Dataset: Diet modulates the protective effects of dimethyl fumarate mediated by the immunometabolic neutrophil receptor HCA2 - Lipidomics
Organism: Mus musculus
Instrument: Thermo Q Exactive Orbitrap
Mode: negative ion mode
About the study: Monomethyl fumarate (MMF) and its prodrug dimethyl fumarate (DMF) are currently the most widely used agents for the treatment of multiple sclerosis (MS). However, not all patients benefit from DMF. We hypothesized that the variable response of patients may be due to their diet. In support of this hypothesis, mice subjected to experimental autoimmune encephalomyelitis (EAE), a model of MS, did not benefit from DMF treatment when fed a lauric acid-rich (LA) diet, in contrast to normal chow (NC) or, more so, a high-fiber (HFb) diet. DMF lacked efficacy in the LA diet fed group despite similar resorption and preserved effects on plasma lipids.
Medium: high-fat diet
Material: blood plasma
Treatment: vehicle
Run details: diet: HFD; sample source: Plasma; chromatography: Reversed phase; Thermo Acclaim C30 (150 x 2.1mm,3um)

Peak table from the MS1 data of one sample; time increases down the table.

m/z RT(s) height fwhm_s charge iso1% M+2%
778.5133 444 1.5e5 10 - - -
1926.0573 444 1.4e5 12 1 124 -
891.5504 444 1.2e5 12 - - -
1908.0832 444 1.1e5 10 1 87 -
821.5815 444 1.1e5 12 - - -
758.5343 444 1.0e5 12 - - -
1069.4984 444 1.0e5 15 - - -
1944.0201 444 9.9e4 11 1 91 -
1780.0601 444 9.5e4 12 1 68 59
956.5637 444 9.2e4 12 - - -
1020.4870 444 9.0e4 11 - - -
1068.4924 444 9.0e4 15 - - -
974.5352 444 8.5e4 15 1 64 -
1156.4611 444 8.3e4 12 - - -
1994.0439 444 8.2e4 10 1 131 -
1122.5488 444 8.1e4 12 - - -
788.4300 444 8.1e4 12 - - -
847.6537 444 7.7e4 14 - - -
1711.0863 444 7.6e4 12 1 132 -
1765.0670 444 7.6e4 17 - - -
1191.5335 444 7.5e4 10 - - -
1136.4792 444 7.5e4 15 - - -
1161.5266 444 7.4e4 10 - - -
1042.5232 444 7.3e4 17 - - -
1092.5387 444 7.2e4 15 - - -
1368.4456 444 6.9e4 12 - - -
1045.4917 444 6.7e4 11 - - -
986.5748 444 6.6e4 10 - - -
555.4416 444 6.6e4 42 - - -
1024.5512 444 6.6e4 15 1 77 -
1730.0540 444 6.5e4 16 - - -
1004.5476 444 6.5e4 12 - - -
875.6515 444 6.5e4 10 - - -
1575.1104 444 6.2e4 9 1 132 -
1258.5226 444 6.1e4 9 1 121 -
771.5657 447 7.4e5 17 1 51 11
1096.4935 447 3.9e5 17 1 57 28
1722.0934 447 3.1e5 12 1 137 65
1604.0881 447 2.9e5 14 1 116 -
1164.4811 447 2.8e5 17 1 49 -
711.5444 447 2.5e5 15 1 38 -
1422.8107 447 2.2e5 11 1 78 -
1672.0771 447 2.2e5 14 1 122 -
838.5583 447 2.1e5 27 1 56 -
1460.8255 447 2.0e5 11 1 79 -
868.5707 447 2.0e5 17 1 55 -
1808.0521 447 1.9e5 12 1 102 -
1218.7444 447 1.7e5 11 - - -
1554.0728 447 1.7e5 11 - - -
1740.0641 447 1.6e5 20 1 130 -
871.5893 447 1.3e5 16 - - -
1876.0335 447 1.2e5 11 1 82 -
770.5001 447 1.0e5 15 - - -
1300.4548 447 9.6e4 19 1 67 -
906.5485 447 7.2e4 12 - - -
936.5590 447 6.5e4 15 - - -
1826.0345 447 5.7e4 12 - - -
1934.0106 447 5.6e4 16 - - -
842.5167 450 6.2e5 11 1 51 -
820.5136 450 5.6e5 13 - - -
910.5033 450 4.0e5 14 1 51 -
901.5444 450 3.0e5 13 1 55 -
978.4909 450 2.2e5 16 1 58 -
1046.4782 450 2.0e5 11 1 49 -
1609.8025 450 1.8e5 10 - - -
1690.0538 450 1.1e5 11 1 117 -
855.5027 450 1.0e5 15 - - -
1018.4854 450 7.9e4 11 1 84 -
1540.8133 453 5.4e5 10 1 79 43
1372.7925 453 1.7e5 19 - - -
697.5456 453 8.4e4 13 - - -
632.4930 455 3.4e5 10 - - -
1648.0807 455 2.0e5 15 1 129 -
1140.4796 455 1.9e5 18 1 75 -
1716.0692 455 1.8e5 23 1 101 -
1004.5061 458 6.1e5 21 1 62 20
836.5447 458 5.5e5 15 1 59 -
1692.0671 458 3.7e5 21 1 103 -
844.5709 458 3.7e5 21 1 50 -
1489.0946 458 3.6e5 12 - - -
1072.4941 458 3.6e5 18 1 55 -
795.5186 458 3.0e5 11 - - -
1580.0894 458 2.8e5 15 1 100 -
705.5547 458 2.7e5 11 1 41 -
907.5345 458 2.7e5 15 - - -
924.5761 458 2.5e5 11 - - -
1767.0850 458 1.9e5 11 - - -
1698.0942 458 1.8e5 18 1 120 -
1828.0387 458 1.4e5 15 1 122 -
1598.0708 458 1.3e5 15 - - -
1852.0382 458 1.1e5 23 - - -
833.5652 458 7.9e4 11 - - -
786.5081 460 7.5e5 15 1 56 -
1556.0888 460 6.6e5 18 1 116 75
1539.1095 460 5.7e5 12 1 99 43
800.4674 460 2.7e5 15 - - -
1630.1050 460 2.2e5 18 1 154 -
787.5720 460 2.1e5 11 1 37 -
1760.0551 460 1.8e5 15 1 158 -
581.4544 460 1.6e5 26 - - -
2635.5754 460 1.3e5 21 - - -
1666.0627 460 1.3e5 11 1 66 -
2683.5879 460 1.2e5 25 - - -
1754.0520 460 9.0e4 44 - - -
894.5864 463 7.3e5 13 1 66 -
840.5309 463 5.4e5 13 1 63 -
1860.0817 463 5.3e5 13 1 94 -
2411.6499 463 4.7e5 13 1 147 -
1624.0756 463 4.3e5 18 1 105 -
1810.0669 463 4.3e5 15 1 122 -
2461.6714 463 4.1e5 16 - - -
361.1631 463 3.9e5 100 - - -
2547.6185 463 3.5e5 13 1 147 99
2362.6363 463 3.5e5 10 - - -
2430.6214 463 3.5e5 13 1 63 38
2479.6387 463 3.3e5 13 1 216 -
814.5633 463 3.1e5 18 - - -
1878.0542 463 3.0e5 17 1 84 -
1928.0672 463 2.9e5 13 1 98 -
2529.6467 463 2.7e5 23 - - -
867.5494 463 2.5e5 15 - - -
932.5639 463 2.3e5 13 - - -
2615.5940 463 2.2e5 23 1 161 -
745.5032 463 1.9e5 12 - - -
976.5059 463 1.7e5 13 - - -
2685.5918 463 1.6e5 26 - - -
2566.5939 463 1.5e5 13 1 67 -
2497.6064 463 1.5e5 19 1 166 -
996.4897 463 1.4e5 15 - - -
1000.5501 463 1.4e5 13 - - -
807.5031 463 1.3e5 18 1 53 -
1946.0410 463 1.3e5 21 1 95 -
1099.5458 463 1.2e5 12 - - -
909.5229 463 1.1e5 15 - - -
998.4909 463 1.1e5 13 - - -
1783.0711 463 1.1e5 12 1 148 -
935.5374 463 9.3e4 15 - - -
1448.8267 467 5.6e5 18 - - -
1122.5090 467 4.6e5 18 1 70 -
862.5628 467 2.7e5 13 - - -
1190.4966 467 2.0e5 15 - - -
1064.4780 467 1.2e5 18 1 73 -
2674.5755 467 1.2e5 19 - - -
1068.5378 467 1.1e5 15 - - -
1258.4837 467 9.1e4 15 - - -
1061.4818 471 7.8e5 9 - - -
1613.0596 471 7.5e5 9 1 103 -
1731.0665 471 7.3e5 16 1 98 -
1799.0546 471 5.2e5 9 1 88 -
1867.0416 471 2.5e5 9 - - -
2537.6042 471 1.9e5 13 - - -
822.5896 471 1.2e5 23 - - -
771.5188 474 6.6e5 17 1 46 -
1775.0509 474 6.4e5 12 1 90 57
1843.0365 474 2.9e5 15 - - -
2521.5833 474 2.8e5 19 1 71 69
2499.6128 474 2.3e5 35 1 89 -
2589.5794 474 1.6e5 25 1 101 79
2556.5964 474 1.6e5 15 - - -
2624.5868 474 1.4e5 19 - - -
2694.5718 474 1.3e5 26 - - -
2600.5977 474 1.2e5 25 - - -
2539.6137 474 1.2e5 19 - - -
2587.5871 474 1.1e5 38 - - -
2387.6509 474 6.6e4 19 - - -
2390.6720 476 7.2e5 12 - - -
1582.1033 476 7.0e5 12 1 108 63
2421.6313 476 5.3e5 12 1 78 -
1700.1099 476 5.2e5 15 1 104 53
816.5307 476 5.1e5 15 1 50 43
712.4934 476 4.7e5 12 1 45 -
1650.0923 476 3.5e5 12 1 113 -
2488.6150 476 3.0e5 19 1 166 -
2558.6084 476 2.3e5 15 - - -
782.5342 476 2.3e5 15 - - -
767.4856 476 1.9e5 12 - - -
2626.5924 476 1.8e5 19 1 71 -
2595.6285 476 1.8e5 12 - - -
2415.6698 476 1.7e5 23 - - -
2580.5931 476 1.7e5 19 - - -
2614.5827 476 1.6e5 23 - - -
2483.6538 476 1.3e5 23 - - -
870.5865 480 7.3e5 19 1 52 21
2447.6457 480 5.1e5 19 - - -
1801.0666 480 4.9e5 16 1 107 57
1812.0798 480 4.8e5 19 1 101 54
2458.6592 480 4.8e5 12 - - -
826.4961 480 4.6e5 12 - - -
1768.0911 480 3.8e5 19 1 101 69
752.5222 480 3.7e5 13 1 53 -
1689.0950 480 3.3e5 16 1 87 54
843.5497 480 2.8e5 16 - - -
717.5200 480 2.8e5 10 - - -
2514.6199 480 2.7e5 15 1 153 -
1880.0674 480 2.6e5 32 1 86 44
908.5636 480 2.5e5 16 1 73 -
2550.6308 480 2.4e5 29 - - -
1594.1056 480 2.3e5 17 - - -
2582.6033 480 2.3e5 15 1 148 -
1790.0577 480 2.0e5 12 - - -
